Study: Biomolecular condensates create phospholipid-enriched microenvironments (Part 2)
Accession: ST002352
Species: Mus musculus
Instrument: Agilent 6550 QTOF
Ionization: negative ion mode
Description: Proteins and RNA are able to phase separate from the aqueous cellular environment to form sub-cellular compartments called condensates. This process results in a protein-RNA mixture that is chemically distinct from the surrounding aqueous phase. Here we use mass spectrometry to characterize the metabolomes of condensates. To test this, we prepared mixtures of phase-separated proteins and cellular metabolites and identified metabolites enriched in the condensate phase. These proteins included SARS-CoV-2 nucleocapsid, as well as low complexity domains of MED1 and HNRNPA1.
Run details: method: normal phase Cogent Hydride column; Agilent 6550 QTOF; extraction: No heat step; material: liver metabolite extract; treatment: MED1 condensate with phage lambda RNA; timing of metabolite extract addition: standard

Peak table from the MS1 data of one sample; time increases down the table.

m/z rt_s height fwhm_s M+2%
1044.933 12 3.0e3 5 -
1088.922 19 1.9e3 14 -
1188.911 19 1.6e3 7 -
1026.909 21 2.7e3 5 -
838.938 25 2.4e3 21 -
1094.928 26 2.1e3 13 -
1138.919 27 2.0e3 17 -
1265.979 27 1.9e3 13 -
1024.979 28 2.8e3 7 -
938.932 28 2.3e3 20 -
1044.932 28 2.0e3 13 -
988.928 29 2.7e3 15 -
788.941 29 2.1e3 8 -
1038.924 31 2.1e3 7 -
139.003 36 3.1e4 14 -
121.030 37 4.4e4 15 -
389.077 37 4.4e4 13 -
347.067 37 4.4e4 9 -
266.030 37 4.2e4 11 -
190.015 37 4.2e4 10 -
160.025 37 4.1e4 11 -
271.052 37 4.1e4 9 -
102.020 37 4.0e4 14 -
356.009 37 3.7e4 14 -
286.999 37 2.9e4 15 -
218.491 38 3.1e4 12 -
353.001 38 3.1e4 19 -
537.637 38 3.0e4 12 -
316.534 38 2.7e4 12 -
174.041 39 3.9e4 15 -
539.942 39 3.6e4 12 -
204.991 39 2.5e4 15 -
454.005 39 2.4e4 12 -
257.036 39 2.4e4 15 -
698.012 39 2.4e4 14 -
374.010 39 2.3e4 14 -
132.031 40 3.2e4 14 -
393.011 40 3.2e4 13 -
448.999 40 2.8e4 11 -
330.002 40 2.5e4 15 -
225.002 40 2.1e4 11 -
330.992 40 2.1e4 8 -
190.999 40 2.0e4 14 -
99.009 41 4.4e4 16 -
331.037 41 3.5e4 10 -
389.012 41 2.8e4 11 -
433.011 41 2.8e4 15 -
352.006 41 2.6e4 15 -
473.013 41 2.4e4 11 -
205.011 41 2.4e4 11 -
339.009 41 2.3e4 10 -
36.965 41 2.1e4 11 -
199.171 42 4.4e4 14 -
242.988 42 3.9e4 20 -
311.295 42 3.5e4 11 -
373.009 42 3.2e4 14 -
142.995 42 3.1e4 18 -
247.094 42 2.7e4 11 -
549.560 42 2.3e4 10 -
135.971 42 2.2e4 9 -
126.905 42 2.1e4 10 -
182.990 42 2.1e4 10 -
101.002 42 2.1e4 8 -
577.592 42 2.0e4 8 -
247.941 42 1.9e4 9 -
187.097 42 1.9e4 8 -
159.940 42 1.9e4 8 -
375.007 42 1.8e4 9 -
208.986 42 1.7e4 5 -
359.000 43 3.7e4 18 -
302.997 43 3.3e4 19 -
369.005 43 3.1e4 15 -
285.002 43 2.9e4 17 -
146.988 43 2.7e4 15 -
451.451 43 2.4e4 10 -
238.997 43 2.3e4 10 -
423.420 43 2.2e4 10 -
426.996 43 2.1e4 11 -
302.008 43 2.1e4 8 -
202.999 43 2.1e4 17 -
355.005 43 2.1e4 10 -
563.576 43 2.1e4 9 -
131.945 43 2.0e4 9 -
419.010 43 1.9e4 10 -
103.004 43 1.8e4 6 -
605.623 43 1.8e4 8 -
281.249 43 1.8e4 7 -
515.060 43 1.7e4 8 -
368.008 43 1.6e4 7 -
326.991 44 4.3e4 66 -
273.073 44 4.2e4 13 -
259.002 44 3.4e4 19 -
353.342 44 3.3e4 12 -
234.996 44 3.1e4 18 -
391.093 44 3.0e4 12 -
215.068 44 2.8e4 12 -
493.499 44 2.7e4 11 -
395.389 44 2.6e4 10 -
259.921 44 2.4e4 10 -
403.006 44 2.0e4 10 -
237.000 44 2.0e4 8 -
185.118 44 1.9e4 9 -
319.003 44 1.9e4 7 -
281.997 44 1.8e4 9 -
325.003 44 1.8e4 6 -
501.015 44 1.8e4 9 -
591.607 44 1.7e4 7 -
201.113 44 1.7e4 7 -
354.856 44 1.7e4 7 -
394.014 44 1.7e4 6 -
34.968 45 4.4e4 14 -
213.186 45 4.2e4 13 -
270.990 45 3.2e4 18 -
118.928 45 3.1e4 16 -
268.996 45 2.8e4 11 -
276.932 45 2.7e4 11 -
409.405 45 2.7e4 11 -
367.358 45 2.6e4 10 -
171.103 45 2.6e4 11 -
508.047 45 2.6e4 9 -
521.529 45 2.5e4 10 -
213.150 45 2.0e4 8 -
479.013 45 1.8e4 7 -
384.013 45 1.7e4 8 -
241.181 45 1.7e4 6 -
284.012 45 1.6e4 5 -
210.932 45 1.5e4 5 -
358.011 45 1.5e4 5 -
448.018 45 1.4e4 6 -
295.890 46 4.4e4 13 -
129.092 46 4.4e4 14 -
294.983 46 4.3e4 16 -
170.991 46 3.8e4 22 -
325.311 46 3.7e4 11 -
331.028 46 3.7e4 14 -
257.925 46 3.2e4 11 -
115.076 46 2.8e4 12 -
325.045 46 2.7e4 9 -
474.842 46 2.6e4 8 -
507.514 46 2.5e4 11 -
479.484 46 2.3e4 10 -
157.088 46 2.2e4 9 -
350.914 46 2.0e4 6 -
199.134 46 2.0e4 8 -
487.018 46 1.9e4 10 -
397.004 46 1.9e4 9 -
269.212 46 1.8e4 8 -
421.008 46 1.8e4 6 -
215.129 46 1.7e4 7 -
521.015 46 1.7e4 5 -
187.000 46 1.6e4 5 -
595.019 46 1.6e4 7 -
525.015 46 1.6e4 6 -
294.539 46 1.6e4 4 -
366.015 46 1.5e4 6 -
432.014 46 1.5e4 6 -
297.280 47 4.1e4 12 -
208.935 47 3.9e4 11 -
309.000 47 3.9e4 18 -
379.252 47 3.9e4 13 -
89.025 47 3.6e4 12 -
408.998 47 3.3e4 21 -
381.374 47 3.1e4 11 -
490.802 47 2.9e4 9 -
238.980 47 2.8e4 12 -
335.003 47 2.5e4 10 -
423.008 47 2.5e4 11 -
437.436 47 2.4e4 11 -
505.011 47 2.3e4 10 -
385.004 47 2.2e4 11 -
523.011 47 2.2e4 10 -
455.010 47 2.2e4 11 -
357.006 47 2.2e4 10 -
435.008 47 2.1e4 11 -
296.888 47 2.0e4 7 -
467.009 47 2.0e4 10 -
399.010 47 2.0e4 9 -
62.988 47 2.0e4 9 -
531.016 47 2.0e4 8 -
451.009 47 2.0e4 8 -
431.008 47 2.0e4 9 -
499.013 47 2.0e4 8 -
160.937 47 2.0e4 10 -
206.998 47 1.9e4 9 -
519.014 47 1.9e4 7 -
483.013 47 1.8e4 7 -
115.040 47 1.8e4 9 -
255.197 47 1.8e4 7 -
407.013 47 1.8e4 7 -
581.011 47 1.8e4 7 -
541.007 47 1.8e4 8 -
260.920 47 1.8e4 7 -
587.017 47 1.7e4 6 -
481.014 47 1.7e4 8 -
461.014 47 1.7e4 6 -
493.015 47 1.7e4 5 -
547.016 47 1.7e4 7 -
515.013 47 1.7e4 7 -
567.015 47 1.7e4 7 -
263.000 47 1.7e4 7 -
573.014 47 1.7e4 6 -
402.010 47 1.7e4 7 -
533.016 47 1.7e4 6 -
477.010 47 1.7e4 6 -
123.545 47 1.6e4 6 -
551.017 47 1.6e4 7 -
527.008 47 1.6e4 7 -
471.010 47 1.6e4 7 -
563.018 47 1.6e4 6 -
557.020 47 1.6e4 4 -
445.010 47 1.6e4 6 -
539.017 47 1.5e4 6 -
553.016 47 1.5e4 5 -
591.016 47 1.5e4 5 -
611.016 47 1.4e4 5 -
617.021 47 1.4e4 5 -
412.825 48 4.4e4 11 -
218.079 48 4.3e4 12 -
361.997 48 4.2e4 16 -
396.865 48 4.0e4 10 -
351.048 48 3.8e4 13 -
187.073 48 3.6e4 13 -
367.002 48 3.3e4 16 -
176.999 48 3.3e4 19 -
503.008 48 2.9e4 12 -
236.921 48 2.7e4 11 -
465.467 48 2.6e4 11 -
441.003 48 2.6e4 64 -
129.056 48 2.6e4 11 -
131.035 48 2.6e4 11 -
369.060 48 2.5e4 10 -
132.954 48 2.4e4 9 -
236.106 48 2.4e4 8 -
127.002 48 2.3e4 15 -
535.544 48 2.2e4 10 -
307.001 48 2.1e4 15 -
381.007 48 2.1e4 8 -
517.014 48 2.1e4 10 -
401.009 48 2.0e4 9 -
485.009 48 1.9e4 9 -
565.018 48 1.9e4 8 -
465.012 48 1.9e4 7 -
555.015 48 1.8e4 8 -
469.009 48 1.8e4 9 -
495.015 48 1.8e4 7 -
443.012 48 1.8e4 6 -
561.018 48 1.8e4 6 -
511.012 48 1.8e4 7 -
411.010 48 1.8e4 7 -
463.011 48 1.8e4 8 -
475.014 48 1.7e4 6 -
599.018 48 1.7e4 5 -
577.019 48 1.7e4 6 -
631.021 48 1.7e4 6 -
429.011 48 1.7e4 7 -
489.016 48 1.6e4 8 -
585.015 48 1.6e4 6 -
637.022 48 1.6e4 4 -
507.016 48 1.6e4 5 -
504.016 48 1.6e4 6 -
283.228 48 1.6e4 6 -
597.020 48 1.5e4 6 -
609.020 48 1.4e4 5 -
480.017 48 1.4e4 5 -
92.996 49 3.6e4 19 -
463.187 49 2.6e4 12 -
216.854 49 1.9e4 10 -
143.081 49 1.7e4 9 -
718.213 51 3.4e4 6 -
746.244 51 3.3e4 6 -
342.945 51 2.7e4 7 -
381.235 52 3.9e4 4 -
513.165 52 3.8e4 5 -
367.222 52 3.7e4 5 -
397.227 52 2.6e4 5 -
377.069 52 2.5e4 6 -
602.274 52 4.0e4 7 -
317.176 52 3.7e4 5 -
331.191 52 2.5e4 5 -
318.981 52 2.4e4 9 -
82.954 52 2.3e4 5 -
560.228 52 2.2e4 7 -
239.096 52 2.2e4 6 -
365.073 52 1.9e4 5 -
689.003 54 4.1e4 16 -
397.077 54 3.8e4 8 -
236.097 54 2.7e4 7 -
347.186 54 1.9e4 5 -
665.391 55 4.1e4 7 -
728.033 55 1.5e4 15 -
679.406 56 1.4e4 4 -
412.117 57 3.1e4 9 -
609.328 57 2.9e4 7 -
245.987 57 2.3e4 17 -
675.316 57 1.6e4 4 -
426.131 57 2.6e4 7 -
440.147 57 1.5e4 5 -
661.300 57 1.3e4 5 -
410.162 57 1.3e4 4 -
427.179 58 2.6e4 8 -
1036.005 58 1.8e4 21 -
124.987 59 3.3e4 10 -
599.014 59 2.1e4 47 74
162.940 59 2.1e4 11 -
146.966 59 1.8e4 10 -
211.028 59 1.6e4 9 -
347.997 59 1.5e4 7 -
641.018 59 1.5e4 75 -
477.005 59 1.5e4 11 -
751.026 59 1.5e4 46 -
753.027 59 1.4e4 57 -
197.049 59 1.4e4 8 -
744.031 59 1.2e4 15 -
825.029 59 1.2e4 23 -
758.030 59 1.2e4 8 -
159.920 60 4.4e4 9 -
294.987 60 4.0e4 47 -
163.914 60 3.0e4 8 -
467.005 60 2.5e4 6 -
435.005 60 2.4e4 15 -
531.013 60 2.4e4 47 -
517.005 60 2.4e4 9 -
473.009 60 2.4e4 48 -
549.011 60 2.4e4 48 -
581.015 60 2.3e4 46 68
523.009 60 2.3e4 47 -
499.011 60 2.3e4 47 62
485.001 60 2.2e4 7 -
613.019 60 2.1e4 45 69
180.034 60 2.1e4 8 -
513.014 60 2.0e4 47 -
567.006 60 2.0e4 7 -
563.016 60 2.0e4 46 78
541.007 60 2.0e4 48 -
304.997 60 2.0e4 10 -
555.013 60 1.9e4 81 -
631.018 60 1.9e4 47 -
292.990 60 1.9e4 11 -
280.984 60 1.9e4 12 -
645.021 60 1.9e4 45 81
579.016 60 1.9e4 47 -
627.020 60 1.9e4 46 -
505.012 60 1.9e4 94 -
493.013 60 1.8e4 46 -
619.018 60 1.8e4 47 -
573.012 60 1.8e4 46 -
587.016 60 1.8e4 80 -
595.019 60 1.8e4 47 -
593.018 60 1.8e4 46 -
509.004 60 1.8e4 7 -
713.023 60 1.8e4 74 -
543.017 60 1.8e4 46 -
605.016 60 1.8e4 80 -
681.020 60 1.7e4 75 -
545.016 60 1.7e4 46 -
651.022 60 1.7e4 76 -
687.019 60 1.7e4 48 -
695.023 60 1.7e4 47 -
569.016 60 1.7e4 47 -
607.020 60 1.7e4 47 -
731.023 60 1.7e4 70 94
487.013 60 1.7e4 89 -
663.021 60 1.7e4 47 -
617.016 60 1.7e4 76 -
699.022 60 1.7e4 74 -
535.006 60 1.7e4 6 -
611.018 60 1.7e4 72 -
683.023 60 1.7e4 72 -
677.024 60 1.7e4 46 -
463.012 60 1.6e4 80 -
559.011 60 1.6e4 47 -
623.015 60 1.6e4 79 -
745.025 60 1.6e4 71 -
597.017 60 1.6e4 72 -
591.014 60 1.6e4 78 -
447.009 60 1.6e4 36 -
585.011 60 1.6e4 12 -
707.026 60 1.6e4 46 -
671.024 60 1.6e4 46 -
609.018 60 1.6e4 75 -
649.017 60 1.6e4 61 -
639.022 60 1.6e4 71 -
529.012 60 1.6e4 75 -
515.014 60 1.6e4 9 -
705.021 60 1.6e4 70 -
635.021 60 1.6e4 7 -
719.023 60 1.6e4 46 -
443.012 60 1.6e4 40 -
337.004 60 1.6e4 12 -
547.014 60 1.5e4 79 -
525.018 60 1.5e4 25 -
787.027 60 1.5e4 44 -
465.010 60 1.5e4 80 -
519.013 60 1.5e4 82 -
727.025 60 1.5e4 71 -
183.033 60 1.5e4 6 -
665.022 60 1.5e4 46 -
655.019 60 1.5e4 47 -
771.028 60 1.5e4 59 -
755.025 60 1.5e4 53 -
